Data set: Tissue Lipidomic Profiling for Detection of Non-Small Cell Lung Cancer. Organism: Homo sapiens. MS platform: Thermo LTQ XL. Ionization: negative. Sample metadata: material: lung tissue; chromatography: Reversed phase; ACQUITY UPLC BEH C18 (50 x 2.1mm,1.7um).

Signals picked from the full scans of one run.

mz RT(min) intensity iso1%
337.206 1.24 2.8e5 -
746.937 1.24 2.5e5 -
135.019 1.24 1.9e5 -
283.110 1.24 1.6e5 -
275.022 1.24 1.1e5 -
117.019 1.24 1.1e5 -
116.034 1.24 9.9e4 -
532.926 1.24 8.8e4 -
238.073 1.24 6.4e4 -
209.083 1.24 6.3e4 -
366.940 1.24 5.1e4 -
339.200 1.25 5.5e5 -
111.007 1.25 5.0e5 -
279.053 1.25 4.1e5 15
265.148 1.25 3.9e5 -
381.232 1.25 3.2e5 -
154.997 1.25 2.5e5 -
265.056 1.25 1.9e5 -
667.308 1.25 1.9e5 -
309.174 1.25 1.8e5 -
311.169 1.25 1.8e5 -
550.352 1.25 1.7e5 -
302.052 1.25 1.6e5 -
385.116 1.25 1.3e5 -
249.042 1.25 1.2e5 -
432.279 1.25 1.2e5 -
278.057 1.25 1.1e5 -
505.276 1.25 1.1e5 -
395.258 1.25 1.0e5 -
397.080 1.25 1.0e5 -
149.831 1.25 9.4e4 -
213.078 1.25 8.1e4 -
135.970 1.25 8.1e4 -
136.039 1.25 7.9e4 -
793.769 1.25 6.6e4 -
198.041 1.25 6.6e4 -
159.010 1.25 6.4e4 -
187.050 1.25 5.6e4 -
365.237 1.27 5.4e5 -
504.310 1.27 3.0e5 39
358.242 1.27 2.7e5 -
873.576 1.27 2.4e5 -
380.088 1.27 2.1e5 -
618.361 1.27 1.8e5 -
504.271 1.27 1.7e5 -
351.074 1.27 1.7e5 -
416.375 1.27 9.2e4 -
232.931 1.27 8.8e4 -
227.057 1.27 8.5e4 -
332.479 1.27 8.5e4 -
225.041 1.27 7.8e4 -
199.025 1.27 7.6e4 -
259.062 1.27 6.9e4 -
353.090 1.27 5.2e4 -
511.304 1.31 5.5e5 20
778.400 1.31 4.3e5 42
583.257 1.31 3.0e5 -
292.072 1.31 2.1e5 -
120.019 1.31 1.6e5 -
944.930 1.31 1.4e5 -
466.329 1.31 1.2e5 -
260.983 1.31 8.1e4 -
208.026 1.31 7.8e4 -
125.899 1.31 7.2e4 -
240.052 1.31 6.7e4 -
142.050 1.31 5.5e4 -
135.030 1.34 4.5e5 -
600.388 1.34 2.1e5 -
461.293 1.34 1.6e5 -
428.375 1.34 1.1e5 -
694.431 1.34 7.9e4 -
204.956 1.34 6.0e4 -
217.835 1.34 5.1e4 -
512.336 1.37 3.3e5 -
255.844 1.37 2.4e5 -
318.737 1.37 2.3e5 -
165.905 1.37 2.1e5 -
228.798 1.37 1.6e5 -
144.102 1.37 1.6e5 -
309.280 1.37 1.2e5 -
257.842 1.37 1.0e5 -
496.376 1.37 7.8e4 -
164.034 1.37 5.8e4 -
469.021 1.41 2.0e5 -
465.319 1.41 1.5e5 -
842.940 1.41 1.3e5 -
135.055 1.41 1.0e5 -
215.837 1.41 7.6e4 -
146.960 1.41 7.0e4 -
538.352 1.44 7.7e4 -
232.988 1.44 7.3e4 -
188.009 1.44 7.2e4 -
239.028 1.46 3.7e5 -
299.919 1.46 1.8e5 -
514.386 1.46 1.4e5 -
488.315 1.46 1.4e5 -
459.060 1.46 8.2e4 -
648.915 1.46 7.1e4 -
289.055 1.48 1.8e5 -
164.046 1.48 1.4e5 -
273.061 1.48 9.7e4 -
222.042 1.48 8.8e4 -
132.019 1.52 5.0e5 -
1091.727 1.52 2.5e5 -
613.336 1.52 2.4e5 -
375.254 1.52 2.3e5 -
612.390 1.52 2.3e5 -
636.351 1.52 2.1e5 -
295.084 1.52 2.0e5 -
497.397 1.52 2.0e5 -
497.315 1.52 1.9e5 -
195.067 1.52 1.9e5 -
409.262 1.52 1.7e5 -
425.328 1.52 1.6e5 -
384.258 1.52 1.5e5 -
199.062 1.52 1.5e5 -
213.041 1.52 1.2e5 -
173.035 1.52 1.1e5 -
489.359 1.52 1.1e5 -
207.031 1.52 1.0e5 -
139.006 1.55 5.3e5 -
655.422 1.55 5.2e5 46
187.941 1.55 5.1e5 -
207.067 1.55 4.9e5 -
508.341 1.55 4.9e5 29
325.239 1.55 4.3e5 -
321.211 1.55 4.2e5 -
451.284 1.55 4.1e5 -
465.359 1.55 4.0e5 -
419.317 1.55 3.7e5 -
353.200 1.55 3.4e5 -
248.082 1.55 3.3e5 -
169.051 1.55 3.2e5 -
443.317 1.55 3.2e5 -
325.095 1.55 3.1e5 -
381.232 1.55 3.0e5 -
173.046 1.55 2.9e5 -
311.116 1.55 2.9e5 -
195.050 1.55 2.8e5 -
358.243 1.55 2.8e5 -
235.063 1.55 2.8e5 -
354.248 1.55 2.7e5 -
453.290 1.55 2.7e5 -
369.121 1.55 2.6e5 -
187.097 1.55 2.5e5 -
390.269 1.55 2.5e5 -
171.067 1.55 2.4e5 -
161.035 1.55 2.3e5 -
149.035 1.55 2.3e5 -
437.269 1.55 2.2e5 -
425.284 1.55 2.1e5 -
481.113 1.55 2.1e5 -
182.046 1.55 2.0e5 -
404.284 1.55 2.0e5 -
180.859 1.55 2.0e5 -
221.154 1.55 1.9e5 -
421.227 1.55 1.9e5 -
356.263 1.55 1.8e5 -
187.037 1.55 1.8e5 -
187.025 1.55 1.7e5 -
289.073 1.55 1.7e5 -
511.400 1.55 1.7e5 -
453.359 1.55 1.7e5 -
157.040 1.55 1.6e5 -
163.050 1.55 1.6e5 -
115.019 1.55 1.5e5 -
186.066 1.55 1.5e5 -
509.385 1.55 1.5e5 -
198.067 1.55 1.5e5 -
323.259 1.55 1.4e5 -
618.364 1.55 1.4e5 -
391.286 1.55 1.4e5 -
117.018 1.55 1.3e5 -
217.016 1.55 1.2e5 -
206.071 1.55 1.2e5 -
274.074 1.55 1.2e5 -
185.035 1.55 1.2e5 -
212.849 1.55 1.2e5 -
201.077 1.55 1.1e5 -
277.073 1.55 1.1e5 -
166.040 1.55 1.1e5 -
321.220 1.55 1.1e5 -
210.848 1.55 9.3e4 -
285.046 1.55 9.3e4 -
198.030 1.55 8.5e4 -
209.849 1.55 7.8e4 -
452.316 1.58 5.5e5 -
290.069 1.58 5.4e5 16
122.035 1.58 5.0e5 -
418.279 1.58 4.1e5 -
439.343 1.58 3.9e5 -
473.282 1.58 3.8e5 -
524.326 1.58 3.7e5 -
337.206 1.58 3.7e5 -
265.074 1.58 3.4e5 -
236.105 1.58 3.3e5 -
351.255 1.58 3.3e5 -
122.023 1.58 3.1e5 -
409.273 1.58 2.9e5 -
189.057 1.58 2.7e5 -
535.401 1.58 2.7e5 -
397.227 1.58 2.5e5 -
166.014 1.58 2.2e5 -
186.030 1.58 2.1e5 -
145.040 1.58 2.0e5 -
187.062 1.58 2.0e5 -
260.058 1.58 2.0e5 -
594.378 1.58 2.0e5 -
437.328 1.58 1.9e5 -
196.062 1.58 1.8e5 -
200.046 1.58 1.8e5 -
367.265 1.58 1.8e5 -
459.295 1.58 1.8e5 -
233.047 1.58 1.7e5 -
175.061 1.58 1.7e5 -
365.237 1.58 1.7e5 -
311.202 1.58 1.6e5 -
295.228 1.58 1.6e5 -
124.006 1.58 1.5e5 -
177.030 1.58 1.5e5 -
205.035 1.58 1.5e5 -
197.066 1.58 1.5e5 -
211.062 1.58 1.5e5 -
220.062 1.58 1.4e5 -
178.858 1.58 1.4e5 -
171.019 1.58 1.4e5 -
341.270 1.58 1.3e5 -
109.998 1.58 1.3e5 -
184.062 1.58 1.3e5 -
163.014 1.58 1.3e5 -
170.046 1.58 1.3e5 -
324.098 1.58 1.2e5 -
191.045 1.58 1.2e5 -
256.192 1.58 1.2e5 -
212.046 1.58 1.2e5 -
198.078 1.58 1.2e5 -
212.057 1.58 1.1e5 -
203.056 1.58 1.1e5 -
175.050 1.58 1.1e5 -
196.051 1.58 1.1e5 -
236.057 1.58 1.0e5 -
307.067 1.58 1.0e5 -
110.023 1.58 9.8e4 -
222.078 1.58 9.5e4 -
264.077 1.58 9.4e4 -
197.082 1.58 8.8e4 -
162.892 1.58 8.8e4 -
317.050 1.58 8.0e4 -
151.014 1.58 7.0e4 -
463.343 1.62 5.4e5 -
309.174 1.62 4.9e5 -
517.390 1.62 3.6e5 -
564.373 1.62 2.9e5 -
167.035 1.62 2.8e5 -
108.019 1.62 2.7e5 -
491.375 1.62 2.7e5 -
457.317 1.62 2.7e5 -
433.332 1.62 2.6e5 -
116.927 1.62 2.5e5 -
548.297 1.62 2.2e5 -
476.315 1.62 2.1e5 -
428.270 1.62 2.0e5 -
460.311 1.62 2.0e5 -
160.014 1.62 2.0e5 -
171.030 1.62 1.9e5 -
100.932 1.62 1.9e5 -
177.859 1.62 1.8e5 -
118.991 1.62 1.8e5 -
134.893 1.62 1.7e5 -
176.858 1.62 1.4e5 -
248.058 1.62 1.3e5 -
471.333 1.62 1.3e5 -
135.026 1.62 1.3e5 -
174.860 1.62 1.3e5 -
159.055 1.62 1.2e5 -
215.057 1.62 1.1e5 -
206.046 1.62 1.1e5 -
271.074 1.62 9.8e4 -
532.177 1.62 9.5e4 -
360.715 1.62 8.2e4 -
196.910 1.62 7.8e4 -
165.030 1.62 7.1e4 -
445.333 1.66 5.6e5 39
279.233 1.66 5.1e5 -
518.338 1.66 5.1e5 -
158.035 1.66 4.8e5 -
489.324 1.66 4.5e5 -
399.269 1.66 4.0e5 -
327.254 1.66 4.0e5 -
383.317 1.66 3.9e5 -
157.051 1.66 3.9e5 -
299.259 1.66 3.6e5 -
162.019 1.66 2.8e5 -
297.153 1.66 2.2e5 -
162.030 1.66 2.1e5 -
413.272 1.66 1.9e5 -
143.024 1.66 1.8e5 -
150.030 1.66 1.7e5 -
159.019 1.66 1.6e5 -
339.254 1.66 1.5e5 -
255.233 1.66 1.5e5 -
221.082 1.66 1.2e5 -
190.061 1.66 1.2e5 -
449.283 1.66 1.2e5 -
202.061 1.66 1.1e5 -
250.082 1.66 1.1e5 -
237.078 1.66 1.0e5 -
225.078 1.66 9.3e4 -
182.861 1.66 9.3e4 -
275.069 1.66 8.4e4 -
453.268 1.69 3.3e5 -
165.018 1.69 3.2e5 -
135.019 1.69 2.9e5 -
693.549 1.69 2.9e5 -
400.253 1.69 2.5e5 -
354.302 1.69 2.1e5 -
591.463 1.69 1.8e5 -
421.333 1.69 1.8e5 -
301.085 1.69 1.8e5 -
174.066 1.69 1.5e5 -
370.279 1.69 1.1e5 -
362.715 1.69 8.6e4 -
209.066 1.69 8.5e4 -
531.174 1.71 4.1e5 -
552.367 1.71 3.8e5 31
447.349 1.71 1.8e5 -
154.013 1.71 8.8e4 -
187.050 1.71 7.7e4 -
205.051 1.71 7.4e4 -
211.026 1.71 7.4e4 -
467.375 1.74 2.3e5 33
168.056 1.74 1.2e5 -
208.848 1.74 6.9e4 -
126.018 1.74 6.8e4 -
202.025 1.74 6.8e4 -
346.056 1.74 6.8e4 -
173.103 1.74 5.4e4 -
329.270 1.78 5.1e5 -
249.978 1.78 1.0e5 -
347.040 1.78 8.1e4 -
155.873 1.78 7.8e4 -
235.926 1.78 7.6e4 -
418.300 1.81 3.3e5 -
403.264 1.81 1.7e5 -
305.249 1.81 1.3e5 -
582.379 1.81 1.3e5 -
627.352 1.81 9.0e4 -
185.082 1.81 6.8e4 -
806.432 1.84 5.9e5 39
135.030 1.84 3.4e5 -
552.332 1.84 1.7e5 -
355.286 1.84 1.4e5 -
444.316 1.84 1.1e5 -
158.071 1.84 8.3e4 -
248.029 1.84 8.2e4 -
562.292 1.84 7.0e4 -
107.024 1.88 5.3e5 8
958.929 1.88 3.5e5 -
490.330 1.88 3.1e5 -
912.923 1.88 1.3e5 -
578.347 1.88 1.2e5 -
191.107 1.88 1.2e5 -
171.055 1.88 5.4e4 -
112.998 1.88 4.8e4 -
165.905 1.91 2.1e5 -
125.899 1.91 5.0e4 -
217.072 1.91 4.7e4 -
500.396 1.93 2.2e5 34
494.326 1.93 2.1e5 -
311.296 1.93 1.9e5 28
356.263 1.93 1.6e5 -
493.299 1.93 8.7e4 -
604.363 1.93 6.9e4 -
638.404 1.93 5.8e4 -
700.908 1.93 5.6e4 -
124.039 1.93 5.5e4 -
456.105 1.97 7.5e4 -
115.029 2.00 6.7e4 -
223.798 2.00 6.0e4 -
207.916 2.00 5.8e4 -
167.903 2.02 5.5e4 -
208.051 2.02 5.1e4 -
257.842 2.04 1.2e5 -
197.962 2.04 7.0e4 -
205.918 2.04 5.9e4 -
142.050 2.06 4.9e4 -
162.066 2.10 1.2e5 -
117.019 2.10 1.1e5 -
195.024 2.10 7.6e4 -
152.977 2.10 6.4e4 -
189.007 2.11 1.4e5 -
123.055 2.11 6.3e4 -
129.054 2.11 6.2e4 -
146.960 2.11 5.5e4 -
255.233 2.13 3.0e5 -
327.254 2.13 1.6e5 -
353.270 2.13 1.4e5 -
200.057 2.13 6.7e4 -
221.154 2.13 5.9e4 -
437.306 2.13 5.5e4 -
